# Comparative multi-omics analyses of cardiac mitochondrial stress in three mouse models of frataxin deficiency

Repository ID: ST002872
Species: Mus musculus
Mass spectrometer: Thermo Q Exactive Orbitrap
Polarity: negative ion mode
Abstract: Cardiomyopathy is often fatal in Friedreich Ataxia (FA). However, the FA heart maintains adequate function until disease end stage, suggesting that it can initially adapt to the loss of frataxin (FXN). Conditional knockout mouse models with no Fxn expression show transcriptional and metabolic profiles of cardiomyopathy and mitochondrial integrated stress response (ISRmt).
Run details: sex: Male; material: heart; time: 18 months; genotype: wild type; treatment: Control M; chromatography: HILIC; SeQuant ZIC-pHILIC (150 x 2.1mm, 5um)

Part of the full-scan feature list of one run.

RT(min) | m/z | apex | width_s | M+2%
0.13 | 213.067 | 1.6e4 | 15 | -
0.15 | 178.998 | 1.3e4 | 14 | -
0.20 | 225.927 | 1.4e4 | 9 | -
0.24 | 187.051 | 1.5e4 | 13 | -
0.26 | 121.041 | 4.6e4 | 54 | -
0.26 | 159.041 | 1.8e4 | 127 | -
0.26 | 82.030 | 1.5e4 | 14 | -
0.26 | 162.077 | 1.3e4 | 14 | -
0.29 | 228.051 | 1.4e4 | 11 | -
0.31 | 128.018 | 1.8e4 | 12 | -
0.31 | 224.056 | 1.5e4 | 17 | -
0.31 | 148.999 | 1.4e4 | 17 | -
0.31 | 155.082 | 1.3e4 | 20 | -
0.33 | 117.024 | 1.3e4 | 13 | -
0.35 | 167.837 | 1.5e4 | 11 | -
0.35 | 427.053 | 1.4e4 | 14 | -
0.35 | 222.077 | 1.3e4 | 29 | -
0.37 | 125.900 | 3.3e4 | 32 | -
0.37 | 231.051 | 1.6e4 | 14 | -
0.37 | 177.092 | 1.2e4 | 14 | -
0.39 | 393.093 | 1.4e4 | 24 | -
0.42 | 253.093 | 1.6e4 | 12 | -
0.42 | 269.212 | 1.5e4 | 22 | -
0.42 | 189.040 | 1.5e4 | 16 | -
0.42 | 194.082 | 1.4e4 | 20 | -
0.44 | 156.049 | 1.6e4 | 62 | -
0.44 | 431.047 | 1.4e4 | 26 | -
0.44 | 177.055 | 1.4e4 | 9 | -
0.48 | 112.988 | 2.9e4 | 7 | -
0.50 | 109.001 | 3.7e4 | 7 | -
0.50 | 128.040 | 2.2e4 | 16 | -
0.50 | 187.072 | 1.7e4 | 20 | -
0.50 | 189.019 | 1.6e4 | 13 | -
0.50 | 173.118 | 1.6e4 | 32 | -
0.50 | 199.061 | 1.5e4 | 18 | -
0.50 | 187.051 | 1.5e4 | 41 | -
0.50 | 183.030 | 1.5e4 | 28 | -
0.50 | 178.998 | 1.4e4 | 8 | -
0.50 | 128.018 | 1.3e4 | 14 | -
0.55 | 109.001 | 4.3e4 | 20 | -
0.55 | 108.020 | 1.7e4 | 84 | -
0.57 | 114.030 | 2.5e4 | 262 | -
0.57 | 181.014 | 1.6e4 | 7 | -
0.57 | 207.030 | 1.5e4 | 43 | -
0.57 | 155.108 | 1.5e4 | 35 | -
0.57 | 117.075 | 1.5e4 | 16 | -
0.57 | 242.985 | 1.4e4 | 20 | -
0.59 | 125.900 | 2.9e4 | 17 | -
0.59 | 148.999 | 1.4e4 | 40 | -
0.59 | 132.057 | 1.2e4 | 20 | -
0.61 | 170.011 | 1.5e4 | 54 | -
0.61 | 167.837 | 1.5e4 | 29 | -
0.61 | 195.066 | 1.5e4 | 8 | -
0.61 | 80.975 | 1.2e4 | 13 | -
0.64 | 177.032 | 2.9e4 | 9 | -
0.64 | 209.045 | 1.4e4 | 20 | -
0.64 | 201.040 | 1.3e4 | 24 | -
0.66 | 183.077 | 1.4e4 | 5 | -
0.66 | 289.902 | 1.4e4 | 37 | -
0.68 | 239.140 | 2.0e4 | 118 | -
0.68 | 122.061 | 1.3e4 | 8 | -
0.70 | 221.025 | 1.5e4 | 41 | -
0.70 | 127.897 | 1.3e4 | 12 | -
0.70 | 131.967 | 1.2e4 | 14 | -
0.72 | 149.983 | 1.8e4 | 20 | -
0.72 | 253.093 | 1.4e4 | 13 | -
0.72 | 228.051 | 1.2e4 | 16 | -
0.74 | 119.025 | 2.1e4 | 34 | -
0.74 | 119.976 | 1.6e4 | 35 | -
0.74 | 177.055 | 1.6e4 | 33 | -
0.74 | 182.021 | 1.2e4 | 14 | -
0.77 | 177.048 | 2.0e4 | 20 | -
0.77 | 189.019 | 1.3e4 | 18 | -
0.79 | 128.040 | 2.0e4 | 20 | -
0.81 | 155.082 | 1.3e4 | 32 | -
0.83 | 109.001 | 3.6e4 | 18 | -
0.83 | 137.044 | 1.7e4 | 33 | -
0.83 | 145.999 | 1.4e4 | 30 | -
0.83 | 232.046 | 1.4e4 | 36 | -
0.83 | 141.038 | 1.2e4 | 12 | -
0.85 | 140.018 | 2.0e4 | 22 | -
0.85 | 177.048 | 1.8e4 | 5 | -
0.88 | 149.989 | 8.3e4 | 24 | -
0.88 | 148.970 | 1.7e4 | 47 | -
0.88 | 235.046 | 1.2e4 | 21 | -
0.92 | 128.040 | 1.8e4 | 18 | -
0.92 | 125.007 | 1.2e4 | 8 | -
0.94 | 213.067 | 2.2e4 | 98 | -
0.94 | 205.072 | 1.3e4 | 22 | -
0.96 | 234.098 | 1.5e4 | 11 | -
0.96 | 173.118 | 1.5e4 | 54 | -
0.96 | 205.062 | 1.2e4 | 40 | -
0.96 | 229.061 | 1.2e4 | 8 | -
0.99 | 149.989 | 8.8e4 | 20 | -
0.99 | 125.900 | 2.2e4 | 15 | -
0.99 | 138.067 | 1.5e4 | 41 | -
0.99 | 173.057 | 1.3e4 | 12 | -
0.99 | 117.075 | 1.2e4 | 20 | -
1.01 | 82.030 | 1.5e4 | 45 | -
1.01 | 229.035 | 1.5e4 | 18 | -
1.03 | 177.048 | 1.9e4 | 8 | -
1.03 | 119.025 | 1.7e4 | 13 | -
1.03 | 219.175 | 1.4e4 | 50 | -
1.05 | 149.988 | 8.3e4 | 44 | -
1.05 | 109.000 | 4.4e4 | 24 | -
1.05 | 199.061 | 1.6e4 | 38 | -
1.07 | 109.009 | 1.9e4 | 26 | -
1.07 | 107.008 | 1.5e4 | 33 | -
1.07 | 225.926 | 1.4e4 | 22 | -
1.07 | 156.965 | 1.3e4 | 12 | -
1.10 | 121.041 | 4.0e4 | 16 | -
1.10 | 150.044 | 2.1e4 | 13 | -
1.10 | 121.031 | 1.7e4 | 22 | -
1.12 | 393.092 | 1.5e4 | 42 | -
1.14 | 303.037 | 1.6e4 | 30 | -
1.14 | 120.045 | 1.3e4 | 18 | -
1.16 | 149.989 | 7.2e4 | 17 | -
1.16 | 149.947 | 2.6e4 | 38 | -
1.16 | 166.993 | 1.7e4 | 44 | -
1.18 | 173.009 | 1.3e4 | 14 | -
1.21 | 160.025 | 1.6e4 | 78 | -
1.21 | 187.072 | 1.5e4 | 63 | -
1.21 | 131.054 | 1.5e4 | 37 | -
1.21 | 193.025 | 1.3e4 | 12 | -
1.21 | 182.021 | 1.3e4 | 24 | -
1.23 | 125.900 | 3.0e4 | 34 | -
1.23 | 177.048 | 2.0e4 | 20 | -
1.23 | 128.040 | 1.9e4 | 25 | -
1.23 | 116.043 | 1.7e4 | 42 | -
1.23 | 119.024 | 1.5e4 | 9 | -
1.23 | 193.014 | 1.5e4 | 45 | -
1.23 | 138.067 | 1.5e4 | 20 | -
1.23 | 431.047 | 1.3e4 | 18 | -
1.23 | 269.212 | 1.3e4 | 12 | -
1.25 | 199.097 | 1.8e4 | 83 | -
1.25 | 149.984 | 1.6e4 | 33 | -
1.25 | 201.077 | 1.4e4 | 29 | -
1.25 | 137.044 | 1.3e4 | 30 | -
1.25 | 195.066 | 1.3e4 | 22 | -
1.25 | 127.034 | 1.3e4 | 16 | -
1.25 | 119.039 | 1.2e4 | 21 | -
1.25 | 194.082 | 1.2e4 | 15 | -
1.27 | 187.061 | 1.4e4 | 21 | -
1.27 | 173.057 | 1.4e4 | 20 | -
1.29 | 225.040 | 1.5e4 | 13 | -
1.32 | 113.027 | 1.5e4 | 49 | -
1.32 | 427.053 | 1.4e4 | 26 | -
1.32 | 122.061 | 1.2e4 | 33 | -
1.34 | 121.041 | 3.7e4 | 8 | -
1.34 | 179.902 | 1.9e4 | 70 | -
1.34 | 205.035 | 1.3e4 | 26 | -
1.36 | 164.046 | 1.7e4 | 19 | -
1.38 | 128.040 | 1.8e4 | 19 | -
1.38 | 146.908 | 1.6e4 | 17 | -
1.38 | 150.044 | 1.6e4 | 13 | -
1.38 | 154.022 | 1.3e4 | 34 | -
1.38 | 140.018 | 1.2e4 | 19 | -
1.40 | 239.067 | 1.5e4 | 9 | -
1.43 | 121.041 | 3.8e4 | 8 | -
1.45 | 177.048 | 2.2e4 | 19 | -
1.47 | 205.072 | 1.4e4 | 22 | -
1.47 | 189.019 | 1.3e4 | 26 | -
1.49 | 119.025 | 1.9e4 | 7 | -
1.49 | 148.970 | 1.6e4 | 40 | -
1.49 | 83.014 | 1.5e4 | 50 | -
1.51 | 119.976 | 2.3e4 | 51 | -
1.51 | 151.008 | 1.9e4 | 15 | -
1.51 | 183.030 | 1.6e4 | 20 | -
1.51 | 219.041 | 1.6e4 | 9 | -
1.51 | 169.014 | 1.5e4 | 26 | -
1.51 | 187.051 | 1.3e4 | 29 | -
1.54 | 109.000 | 4.5e4 | 44 | -
1.54 | 121.041 | 3.4e4 | 8 | -
1.54 | 106.981 | 1.4e4 | 19 | -
1.54 | 155.082 | 1.4e4 | 25 | -
1.54 | 181.014 | 1.4e4 | 28 | -
1.56 | 141.019 | 5.2e4 | 8 | -
1.56 | 106.041 | 1.7e4 | 20 | -
1.56 | 74.962 | 1.6e4 | 55 | -
1.56 | 253.093 | 1.2e4 | 20 | -
1.58 | 156.049 | 1.9e4 | 32 | -
1.58 | 150.004 | 1.9e4 | 59 | -
1.58 | 118.030 | 1.8e4 | 26 | -
1.58 | 221.024 | 1.3e4 | 22 | -
1.58 | 109.010 | 1.2e4 | 8 | -
1.60 | 154.037 | 1.9e4 | 78 | -
1.60 | 88.012 | 1.4e4 | 11 | -
1.60 | 119.030 | 1.2e4 | 29 | -
1.62 | 149.977 | 1.8e4 | 59 | -
1.62 | 212.056 | 1.6e4 | 89 | -
1.62 | 146.036 | 1.5e4 | 26 | -
1.62 | 170.011 | 1.4e4 | 16 | -
1.65 | 84.009 | 1.2e4 | 29 | -
1.65 | 192.958 | 1.2e4 | 20 | -
1.67 | 109.008 | 4.4e4 | 232 | -
1.67 | 109.001 | 4.2e4 | 44 | -
1.67 | 199.061 | 1.5e4 | 7 | -
1.67 | 132.057 | 1.5e4 | 17 | -
1.67 | 223.020 | 1.4e4 | 16 | -
1.67 | 146.908 | 1.3e4 | 12 | -
1.67 | 95.014 | 1.2e4 | 15 | -
1.69 | 149.988 | 8.9e4 | 40 | -
1.69 | 109.001 | 4.1e4 | 52 | -
1.69 | 119.025 | 1.6e4 | 17 | -
1.69 | 195.077 | 1.4e4 | 5 | -
1.69 | 82.030 | 1.3e4 | 16 | -
1.69 | 224.056 | 1.2e4 | 15 | -
1.71 | 138.039 | 1.9e4 | 79 | -
1.73 | 145.025 | 1.4e4 | 100 | -
1.76 | 177.048 | 2.2e4 | 8 | -
1.76 | 152.884 | 1.8e4 | 57 | -
1.76 | 150.887 | 1.5e4 | 54 | -
1.76 | 119.039 | 1.3e4 | 17 | -
1.78 | 303.037 | 1.9e4 | 24 | -
1.78 | 156.965 | 1.3e4 | 13 | -
1.78 | 122.061 | 1.3e4 | 26 | -
1.80 | 125.900 | 2.4e4 | 124 | -
1.80 | 173.057 | 1.4e4 | 11 | -
1.82 | 109.007 | 8.7e4 | 6 | -
1.82 | 109.009 | 4.1e4 | 9 | -
1.82 | 695.311 | 3.8e4 | 10 | -
1.82 | 177.048 | 2.2e4 | 11 | -
1.82 | 128.040 | 1.8e4 | 6 | -
1.82 | 222.937 | 1.3e4 | 24 | -
1.84 | 313.078 | 8.7e4 | 19 | -
1.87 | 393.278 | 4.3e4 | 10 | -
1.87 | 132.868 | 2.0e4 | 18 | -
1.87 | 225.062 | 1.9e4 | 10 | -
1.89 | 461.099 | 8.1e4 | 11 | -
1.89 | 417.022 | 6.0e4 | 9 | -
1.89 | 167.837 | 5.2e4 | 23 | -
1.89 | 403.306 | 4.3e4 | 11 | -
1.89 | 481.034 | 4.0e4 | 10 | -
1.89 | 410.221 | 3.3e4 | 6 | -
1.89 | 437.240 | 3.1e4 | 8 | -
1.89 | 182.930 | 2.9e4 | 15 | -
1.89 | 194.906 | 2.2e4 | 19 | -
1.89 | 525.111 | 2.1e4 | 9 | -
1.89 | 131.054 | 1.7e4 | 11 | -
1.89 | 177.055 | 1.2e4 | 19 | -
1.91 | 293.179 | 6.2e4 | 10 | -
1.91 | 599.401 | 3.5e4 | 11 | -
1.91 | 420.250 | 2.1e4 | 8 | -
1.91 | 132.900 | 2.1e4 | 87 | -
1.91 | 184.927 | 1.9e4 | 9 | -
1.91 | 207.030 | 1.7e4 | 46 | -
1.91 | 235.046 | 1.6e4 | 46 | -
1.91 | 148.999 | 1.4e4 | 13 | -
1.93 | 541.359 | 1.1e5 | 13 | -
1.93 | 323.106 | 1.1e5 | 13 | -
1.93 | 325.184 | 1.0e5 | 11 | -
1.93 | 640.399 | 7.6e4 | 9 | -
1.93 | 531.303 | 7.2e4 | 8 | -
1.93 | 553.285 | 6.8e4 | 8 | -
1.93 | 349.130 | 3.2e4 | 10 | -
1.93 | 305.140 | 2.4e4 | 9 | -
1.93 | 96.959 | 2.3e4 | 5 | -
1.93 | 79.956 | 2.0e4 | 6 | -
1.93 | 119.025 | 1.8e4 | 6 | -
1.93 | 231.087 | 1.4e4 | 23 | -
1.93 | 137.892 | 1.4e4 | 14 | -
1.95 | 311.168 | 1.2e5 | 10 | -
1.95 | 297.153 | 1.1e5 | 11 | -
1.95 | 473.218 | 7.6e4 | 11 | -
1.95 | 353.010 | 4.4e4 | 8 | -
1.95 | 325.103 | 3.8e4 | 13 | -
1.95 | 401.027 | 3.6e4 | 9 | -
1.95 | 445.200 | 3.3e4 | 9 | -
1.95 | 347.151 | 3.0e4 | 10 | -
1.95 | 112.048 | 2.4e4 | 107 | -
1.95 | 309.174 | 1.9e4 | 5 | -
1.95 | 128.040 | 1.9e4 | 11 | -
1.95 | 232.046 | 1.8e4 | 33 | -
1.95 | 205.160 | 1.8e4 | 11 | -
1.95 | 183.077 | 1.7e4 | 10 | -
1.95 | 154.034 | 1.5e4 | 121 | -
1.95 | 173.035 | 1.5e4 | 21 | -
1.95 | 174.019 | 1.3e4 | 15 | -
1.97 | 333.074 | 4.8e4 | 11 | -
1.99 | 279.127 | 6.6e4 | 9 | -
1.99 | 169.834 | 4.7e4 | 23 | -
1.99 | 237.117 | 3.8e4 | 8 | -
1.99 | 171.831 | 2.9e4 | 31 | -
1.99 | 149.947 | 2.4e4 | 23 | -
1.99 | 269.249 | 2.4e4 | 63 | -
1.99 | 241.056 | 2.0e4 | 20 | -
1.99 | 137.967 | 1.9e4 | 15 | -
1.99 | 83.014 | 1.8e4 | 43 | -
1.99 | 379.076 | 1.6e4 | 8 | -
1.99 | 113.027 | 1.4e4 | 65 | -
2.01 | 425.275 | 1.3e5 | 13 | -
2.01 | 154.025 | 4.8e4 | 20 | -
2.01 | 303.233 | 2.9e4 | 14 | -
2.01 | 240.059 | 2.6e4 | 23 | -
2.01 | 298.156 | 2.3e4 | 8 | -
2.01 | 395.089 | 1.8e4 | 16 | -
2.03 | 249.153 | 1.2e5 | 9 | -
2.03 | 269.122 | 1.1e5 | 9 | -
2.03 | 223.028 | 4.3e4 | 25 | -
2.03 | 119.025 | 2.3e4 | 11 | -
2.03 | 106.041 | 2.0e4 | 144 | -
2.05 | 253.217 | 2.4e4 | 18 | -
2.05 | 288.997 | 1.7e4 | 5 | -
2.08 | 368.174 | 6.4e4 | 10 | -
2.08 | 447.134 | 5.6e4 | 13 | -
2.08 | 367.233 | 5.4e4 | 10 | -
2.08 | 281.143 | 5.2e4 | 10 | -
2.08 | 341.155 | 3.7e4 | 11 | -
2.08 | 112.988 | 2.5e4 | 14 | -
2.08 | 279.233 | 1.9e4 | 14 | -
2.08 | 108.997 | 1.6e4 | 6 | -
2.10 | 255.106 | 7.7e4 | 9 | -
2.10 | 269.212 | 3.7e4 | 18 | -
2.10 | 179.071 | 2.5e4 | 24 | -
2.10 | 246.057 | 1.6e4 | 53 | -
2.12 | 239.129 | 1.3e5 | 9 | -
2.12 | 274.979 | 1.2e5 | 6 | -
2.12 | 146.987 | 5.0e4 | 8 | -
2.12 | 312.127 | 2.9e4 | 8 | -
2.12 | 297.243 | 2.9e4 | 19 | -
2.12 | 225.186 | 2.2e4 | 9 | -
2.12 | 177.048 | 2.1e4 | 14 | -
2.12 | 203.046 | 1.8e4 | 15 | -
2.12 | 232.046 | 1.6e4 | 8 | -
2.12 | 132.868 | 1.5e4 | 28 | -
2.14 | 237.150 | 4.8e4 | 11 | -
2.14 | 128.040 | 1.7e4 | 9 | -
2.14 | 267.196 | 1.5e4 | 8 | -
2.16 | 225.062 | 4.0e4 | 12 | -
2.16 | 233.046 | 3.9e4 | 8 | -
2.16 | 125.061 | 2.0e4 | 168 | -
2.16 | 294.982 | 1.9e4 | 5 | -
2.16 | 150.887 | 1.6e4 | 48 | -
2.18 | 213.186 | 4.4e4 | 18 | -
2.18 | 223.170 | 2.9e4 | 10 | -
2.18 | 243.196 | 2.1e4 | 8 | -
2.18 | 119.025 | 1.7e4 | 9 | -
2.18 | 112.012 | 1.6e4 | 138 | -
2.20 | 241.181 | 7.9e4 | 10 | -
2.20 | 277.144 | 2.6e4 | 42 | -
2.20 | 645.333 | 2.6e4 | 8 | -
2.20 | 164.994 | 2.0e4 | 126 | -
2.20 | 319.158 | 2.0e4 | 8 | -
2.20 | 689.359 | 1.9e4 | 10 | -
2.20 | 223.134 | 1.5e4 | 9 | -
2.22 | 293.176 | 1.3e5 | 12 | -
2.22 | 121.041 | 3.5e4 | 14 | -
2.22 | 601.307 | 2.2e4 | 9 | -
2.22 | 309.171 | 1.8e4 | 8 | -
2.22 | 235.046 | 1.4e4 | 9 | -
2.25 | 582.377 | 9.2e4 | 21 | -
2.25 | 239.165 | 5.2e4 | 10 | -
2.25 | 404.015 | 1.9e4 | 6 | -
2.25 | 164.046 | 1.7e4 | 27 | -
2.25 | 100.012 | 1.7e4 | 12 | -
2.27 | 554.346 | 7.9e4 | 21 | -
2.27 | 274.112 | 7.4e4 | 9 | -
2.27 | 517.286 | 2.8e4 | 10 | -
2.27 | 177.048 | 2.1e4 | 15 | -
2.27 | 557.281 | 1.9e4 | 6 | -
2.27 | 271.228 | 1.7e4 | 15 | -
2.27 | 128.040 | 1.6e4 | 9 | -
2.27 | 157.014 | 1.5e4 | 8 | -
2.29 | 197.154 | 3.5e4 | 10 | -
2.29 | 201.149 | 2.7e4 | 12 | -
2.29 | 199.134 | 2.5e4 | 58 | -
2.29 | 195.139 | 2.0e4 | 18 | -
2.29 | 204.924 | 1.7e4 | 23 | -
2.29 | 154.037 | 1.3e4 | 6 | -
2.29 | 110.044 | 1.3e4 | 13 | -
2.31 | 215.165 | 6.0e4 | 12 | -
2.31 | 185.154 | 5.8e4 | 12 | -
2.31 | 429.234 | 3.1e4 | 10 | -
2.31 | 85.004 | 2.7e4 | 303 | -
2.31 | 473.260 | 2.7e4 | 10 | -
2.31 | 279.973 | 1.8e4 | 6 | -
2.33 | 209.118 | 1.0e5 | 10 | -
2.33 | 119.025 | 1.9e4 | 56 | -
2.33 | 229.144 | 1.7e4 | 13 | -
2.33 | 121.031 | 1.7e4 | 46 | -
2.35 | 255.010 | 7.8e4 | 10 | -
2.35 | 200.056 | 2.3e4 | 208 | -
2.35 | 166.025 | 1.8e4 | 136 | -
2.35 | 119.030 | 1.3e4 | 8 | -
2.37 | 213.149 | 1.1e5 | 10 | -
2.37 | 272.096 | 6.7e4 | 10 | -
2.37 | 101.981 | 2.3e4 | 197 | -
2.37 | 183.139 | 2.1e4 | 13 | -
2.40 | 555.349 | 2.4e4 | 18 | -
2.40 | 177.048 | 2.2e4 | 25 | -
2.40 | 128.040 | 1.9e4 | 9 | -
2.40 | 195.077 | 1.5e4 | 17 | -
2.40 | 385.207 | 1.4e4 | 7 | -
2.42 | 320.042 | 8.8e4 | 10 | -
2.42 | 182.988 | 2.0e4 | 10 | -
2.42 | 212.056 | 1.6e4 | 14 | -
2.42 | 173.057 | 1.5e4 | 16 | -
2.42 | 183.077 | 1.4e4 | 21 | -
2.44 | 260.096 | 3.9e4 | 8 | -
2.44 | 211.134 | 3.3e4 | 13 | -
